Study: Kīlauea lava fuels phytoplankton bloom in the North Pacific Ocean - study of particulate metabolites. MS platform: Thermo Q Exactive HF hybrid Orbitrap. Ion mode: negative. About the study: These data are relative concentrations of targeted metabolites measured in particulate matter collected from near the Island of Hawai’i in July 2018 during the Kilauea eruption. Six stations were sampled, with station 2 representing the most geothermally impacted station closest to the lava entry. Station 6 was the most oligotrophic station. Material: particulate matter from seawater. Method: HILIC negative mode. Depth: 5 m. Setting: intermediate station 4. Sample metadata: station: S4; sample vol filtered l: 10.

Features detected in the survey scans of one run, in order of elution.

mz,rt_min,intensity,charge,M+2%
279.0393,5.73,1.2e5,-,-
171.0663,5.73,7.9e4,-,-
226.1086,5.73,7.7e4,-,-
60.8695,5.74,3.7e5,-,-
243.0624,5.74,1.3e5,-,-
60.9754,5.74,1.2e5,-,-
206.1629,5.74,8.8e4,-,-
233.1544,5.74,7.9e4,-,-
239.1131,5.74,5.2e4,-,-
390.1760,5.77,2.6e5,1,-
180.0898,5.77,1.8e5,-,-
203.8687,5.77,6.7e4,-,-
178.0806,5.79,1.7e5,-,-
61.0046,5.79,1.1e5,-,-
135.0967,5.80,2.7e5,1,-
91.0290,5.80,9.8e4,-,-
180.0936,5.82,3.4e5,-,-
192.9110,5.82,1.0e5,-,-
61.0269,5.83,2.0e5,-,-
126.9041,5.83,6.1e4,-,-
338.9102,5.85,8.0e4,-,-
60.9669,5.87,2.2e5,-,-
156.9433,5.87,1.1e5,-,-
343.0643,5.87,6.4e4,-,-
239.1130,5.87,5.6e4,-,-
220.9980,5.88,1.6e5,-,-
233.1546,5.88,8.5e4,-,-
124.9904,5.88,7.6e4,-,-
573.9138,5.88,5.7e4,-,-
240.8708,5.90,8.5e4,-,-
112.9982,5.90,7.0e4,-,-
72.9919,5.93,1.4e5,-,-
61.0055,5.93,8.4e4,-,-
87.0440,5.94,3.4e5,-,-
60.8698,5.94,3.3e5,-,-
149.0760,5.94,8.0e4,-,-
391.1806,5.94,6.6e4,-,-
239.1402,5.96,3.3e5,-,-
137.0267,5.96,8.0e4,-,-
60.8720,5.97,8.6e4,-,-
164.0347,5.99,1.2e5,-,-
311.1693,5.99,9.3e4,-,-
132.0558,5.99,8.0e4,-,-
286.9124,5.99,7.5e4,-,-
215.0921,5.99,5.5e4,-,-
411.0904,6.01,1.5e5,-,-
273.0769,6.01,6.4e4,-,-
228.0701,6.02,1.1e5,-,-
210.9315,6.02,8.0e4,-,-
211.2824,6.02,7.6e4,-,-
238.1280,6.04,2.4e5,-,-
79.9562,6.04,6.8e4,-,-
238.1088,6.05,1.0e5,-,-
227.7914,6.07,1.3e5,-,-
118.9259,6.07,8.8e4,-,-
60.9742,6.08,9.7e4,-,-
128.0343,6.10,8.1e4,-,-
196.9032,6.10,7.5e4,-,-
60.9672,6.11,3.1e5,-,-
164.0711,6.11,2.5e5,-,-
310.9026,6.11,1.4e5,-,-
129.0911,6.11,7.3e4,-,-
61.0359,6.13,1.7e5,-,-
237.8715,6.13,7.6e4,-,-
98.0236,6.15,5.9e4,-,-
61.0270,6.16,1.9e5,-,-
124.9904,6.16,9.5e4,-,-
107.0352,6.18,3.5e5,-,-
117.0183,6.18,8.1e4,-,-
172.1213,6.19,1.1e5,-,-
148.1124,6.19,5.5e4,-,-
96.9764,6.22,3.2e5,-,-
61.0020,6.22,1.7e5,-,-
60.9571,6.22,1.6e5,-,-
61.0094,6.22,9.3e4,-,-
151.0392,6.22,7.1e4,-,-
313.9317,6.26,6.1e4,-,-
226.1085,6.27,9.3e4,-,-
355.0987,6.27,8.4e4,-,-
260.1293,6.27,6.8e4,-,-
125.8990,6.29,1.3e5,-,-
60.9796,6.29,8.8e4,-,-
338.9100,6.29,8.2e4,-,-
261.1094,6.29,8.2e4,-,-
210.9316,6.29,6.4e4,-,-
60.9565,6.30,1.9e5,-,-
212.8721,6.30,7.7e4,-,-
234.8722,6.30,7.4e4,-,-
129.0911,6.33,5.8e4,-,-
96.9838,6.36,1.3e5,-,-
61.0267,6.38,1.7e5,-,-
135.0303,6.40,2.0e5,-,-
228.0702,6.40,9.8e4,-,-
60.9475,6.41,1.7e5,-,-
61.0359,6.41,1.5e5,-,-
473.2832,6.41,1.0e5,-,-
60.9570,6.43,1.7e5,-,-
284.0247,6.43,7.8e4,-,-
306.0692,6.44,2.2e5,-,-
346.9241,6.44,1.6e5,-,-
